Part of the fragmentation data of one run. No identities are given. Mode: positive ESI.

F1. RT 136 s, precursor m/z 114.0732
intense [40-100%]	72.9371,90.9476,91.0573
moderate [10-40%]	73.0468,108.9582
faint [0-10%]	55.9346,68.0496,72.0808,79.0210,86.0599,86.0712,93.0366,104.0817

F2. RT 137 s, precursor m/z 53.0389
intense [40-100%]	53.0389
faint [0-10%]	50.0154,51.0233

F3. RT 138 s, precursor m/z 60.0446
intense [40-100%]	60.0446
faint [0-10%]	54.0059

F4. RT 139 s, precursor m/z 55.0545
intense [40-100%]	55.0545
moderate [10-40%]	53.0025,53.0389
faint [0-10%]	51.0233

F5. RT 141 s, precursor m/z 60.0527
intense [40-100%]	60.0446,60.0527,60.0810
faint [0-10%]	59.9305

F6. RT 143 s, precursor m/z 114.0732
intense [40-100%]	72.9371,90.9476,91.0573
moderate [10-40%]	73.0468,108.9582
faint [0-10%]	55.9347,68.0495,72.0808,79.0210,86.0599,86.0711,93.0368,104.0820

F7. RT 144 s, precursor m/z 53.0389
intense [40-100%]	53.0389
faint [0-10%]	50.0155,51.0233

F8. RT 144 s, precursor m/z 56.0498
intense [40-100%]	56.0498
faint [0-10%]	53.0025,54.0059,54.0423

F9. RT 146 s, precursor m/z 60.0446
intense [40-100%]	60.0446,60.0527,60.0810

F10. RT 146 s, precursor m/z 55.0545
intense [40-100%]	55.0546
moderate [10-40%]	53.0025,53.0389
faint [0-10%]	51.0233,53.0138

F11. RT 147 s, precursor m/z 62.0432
intense [40-100%]	62.0432
faint [0-10%]	52.1885,54.5498,58.4606

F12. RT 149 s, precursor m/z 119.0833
intense [40-100%]	73.0841
moderate [10-40%]	56.0579,72.0808
faint [0-10%]	55.0545,91.0541

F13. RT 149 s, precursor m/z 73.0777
intense [40-100%]	55.0545,56.0579
moderate [10-40%]	58.0610
faint [0-10%]	53.0390,54.0422,57.0532,57.0576,61.0106,62.9899

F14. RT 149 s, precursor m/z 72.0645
intense [40-100%]	55.0545
moderate [10-40%]	57.0576
faint [0-10%]	53.0389,56.0498

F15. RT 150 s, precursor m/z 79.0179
intense [40-100%]	56.9651,63.9979,79.0212
moderate [10-40%]	53.0026,53.0389,61.0108,67.5101,76.5152
faint [0-10%]	50.4359,51.0232,55.0183,58.5048,58.5786,59.5332,59.7057,60.2742,60.9866,62.0188,62.3701

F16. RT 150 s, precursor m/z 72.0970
intense [40-100%]	55.0545
moderate [10-40%]	57.0576
faint [0-10%]	53.0389,56.0498

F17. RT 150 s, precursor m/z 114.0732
intense [40-100%]	72.9371,90.9476,91.0573
moderate [10-40%]	72.0807,73.0468,108.9582
faint [0-10%]	55.0545,55.9346,68.0496,70.0656,79.0210,86.0600,86.0710,93.0363,96.0442,109.0676

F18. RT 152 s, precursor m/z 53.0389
intense [40-100%]	53.0389
faint [0-10%]	50.0155,51.0233

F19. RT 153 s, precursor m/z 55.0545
intense [40-100%]	55.0545
moderate [10-40%]	53.0025,53.0389
faint [0-10%]	51.0233

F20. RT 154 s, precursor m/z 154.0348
intense [40-100%]	131.0190,154.0349
moderate [10-40%]	149.0294
faint [0-10%]	67.9174,92.0790,100.0244,109.9586,113.0084,120.9803,127.8338,136.0244,136.0502,136.0757

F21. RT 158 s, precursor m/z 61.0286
intense [40-100%]	61.0399
moderate [10-40%]	61.0109

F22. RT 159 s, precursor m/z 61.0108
intense [40-100%]	61.0399
moderate [10-40%]	61.0109,61.0287

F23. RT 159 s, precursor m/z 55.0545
intense [40-100%]	55.0545
moderate [10-40%]	53.0025,53.0389
faint [0-10%]	51.0234,52.0323

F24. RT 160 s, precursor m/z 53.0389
intense [40-100%]	53.0389
faint [0-10%]	50.0154,51.0233

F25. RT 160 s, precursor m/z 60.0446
intense [40-100%]	60.0446
faint [0-10%]	54.0058,57.0839

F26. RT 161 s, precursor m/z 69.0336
intense [40-100%]	69.0336
faint [0-10%]	53.0026

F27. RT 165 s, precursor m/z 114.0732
intense [40-100%]	72.9371,90.9477
moderate [10-40%]	91.0573,108.9583
faint [0-10%]	55.9346,68.0497,72.0808,73.0468,86.0603,86.0713

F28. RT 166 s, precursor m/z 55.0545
intense [40-100%]	55.0545
moderate [10-40%]	53.0025,53.0389
faint [0-10%]	51.0233

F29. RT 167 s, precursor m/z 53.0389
intense [40-100%]	53.0389
faint [0-10%]	50.0155,51.0233

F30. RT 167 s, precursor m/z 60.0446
intense [40-100%]	60.0447,60.0810
moderate [10-40%]	60.0528

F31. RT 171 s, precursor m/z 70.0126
intense [40-100%]	56.9651
moderate [10-40%]	67.5100
faint [0-10%]	58.5049,68.0495

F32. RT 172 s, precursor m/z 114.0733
intense [40-100%]	72.9371,90.9476
moderate [10-40%]	91.0573,108.9582
faint [0-10%]	68.0496,72.0808,73.0468,86.0712

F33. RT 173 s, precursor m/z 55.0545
intense [40-100%]	55.0546
moderate [10-40%]	53.0025,53.0389
faint [0-10%]	51.0233

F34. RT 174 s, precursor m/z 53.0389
intense [40-100%]	53.0389
faint [0-10%]	50.0156,51.0233

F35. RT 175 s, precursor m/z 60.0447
intense [40-100%]	60.0447,60.0810
moderate [10-40%]	60.0528
faint [0-10%]	59.9613

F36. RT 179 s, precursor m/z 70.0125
intense [40-100%]	56.9651
moderate [10-40%]	67.5099
faint [0-10%]	68.0495

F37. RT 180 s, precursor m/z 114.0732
intense [40-100%]	72.9371,90.9476
moderate [10-40%]	91.0573,108.9582
faint [0-10%]	55.9346,68.0496,72.0808,73.0468,86.0600,86.0712

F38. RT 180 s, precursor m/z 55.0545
intense [40-100%]	55.0546
moderate [10-40%]	53.0026,53.0389

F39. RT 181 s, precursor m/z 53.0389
intense [40-100%]	53.0389
faint [0-10%]	50.0154,51.0233

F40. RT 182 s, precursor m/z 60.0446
intense [40-100%]	60.0446,60.0527,60.0810

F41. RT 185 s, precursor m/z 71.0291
intense [40-100%]	59.5213,68.5265,71.0291
moderate [10-40%]	53.0389,58.9980
faint [0-10%]	52.8313,53.0022,54.0341,55.9347,56.9651,64.4414,69.0270

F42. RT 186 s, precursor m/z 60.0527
intense [40-100%]	60.0446,60.0527,60.0810

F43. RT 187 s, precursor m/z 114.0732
intense [40-100%]	72.9371,90.9476
moderate [10-40%]	91.0573,108.9582
faint [0-10%]	55.9347,68.0495,72.0808,73.0467,86.0599,86.0711

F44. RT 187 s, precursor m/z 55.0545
intense [40-100%]	55.0545
moderate [10-40%]	53.0026,53.0389
faint [0-10%]	51.0234

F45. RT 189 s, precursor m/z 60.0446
intense [40-100%]	60.0446,60.0527,60.0810

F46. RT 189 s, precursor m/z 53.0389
intense [40-100%]	53.0389
faint [0-10%]	50.0154,51.0233

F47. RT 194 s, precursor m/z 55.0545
intense [40-100%]	55.0545
moderate [10-40%]	53.0026,53.0389
faint [0-10%]	51.0232

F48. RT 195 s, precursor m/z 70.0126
intense [40-100%]	56.9651
moderate [10-40%]	67.5099
faint [0-10%]	53.0388,68.0495

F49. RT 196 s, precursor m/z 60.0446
intense [40-100%]	60.0447,60.0528,60.0810
faint [0-10%]	59.9306,59.9613

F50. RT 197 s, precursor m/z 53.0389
intense [40-100%]	53.0389
faint [0-10%]	50.0155,51.0233

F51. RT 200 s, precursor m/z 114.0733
intense [40-100%]	72.9371,90.9476,91.0573
moderate [10-40%]	108.9583
faint [0-10%]	55.9345,68.0497,72.0444,72.0808,73.0468,86.0712

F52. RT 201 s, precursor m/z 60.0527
intense [40-100%]	60.0527
faint [0-10%]	54.0059,56.9070

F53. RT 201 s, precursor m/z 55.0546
intense [40-100%]	55.0546
moderate [10-40%]	53.0026,53.0389
faint [0-10%]	51.0232,52.9539,53.0138

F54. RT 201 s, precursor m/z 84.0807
intense [40-100%]	56.0497,84.0808

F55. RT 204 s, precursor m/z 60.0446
intense [40-100%]	60.0446,60.0527,60.0810
faint [0-10%]	59.9305

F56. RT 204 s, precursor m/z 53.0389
intense [40-100%]	53.0389
faint [0-10%]	50.0155,51.0233

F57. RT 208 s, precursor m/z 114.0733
intense [40-100%]	72.9371,90.9477,91.0573
moderate [10-40%]	73.0468,108.9583
faint [0-10%]	68.0496,72.0808,86.0714

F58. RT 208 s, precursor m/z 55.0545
intense [40-100%]	55.0546
moderate [10-40%]	53.0025,53.0389
faint [0-10%]	51.0232

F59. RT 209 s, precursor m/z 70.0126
intense [40-100%]	56.9651
moderate [10-40%]	67.5100
faint [0-10%]	53.2418,58.5050,68.0494

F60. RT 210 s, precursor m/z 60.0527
intense [40-100%]	60.0528
faint [0-10%]	55.9052

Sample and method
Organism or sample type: Homo sapiens
Sample: method: LC-MS/MS positive, data-dependent MS2 setting IE0; material: plasma (reference material SRM 1950)
Dataset: Metabolomic Profiling of Biological Reference Materials using a Multi-Platform High Resolution Mass Spectrometric Approach
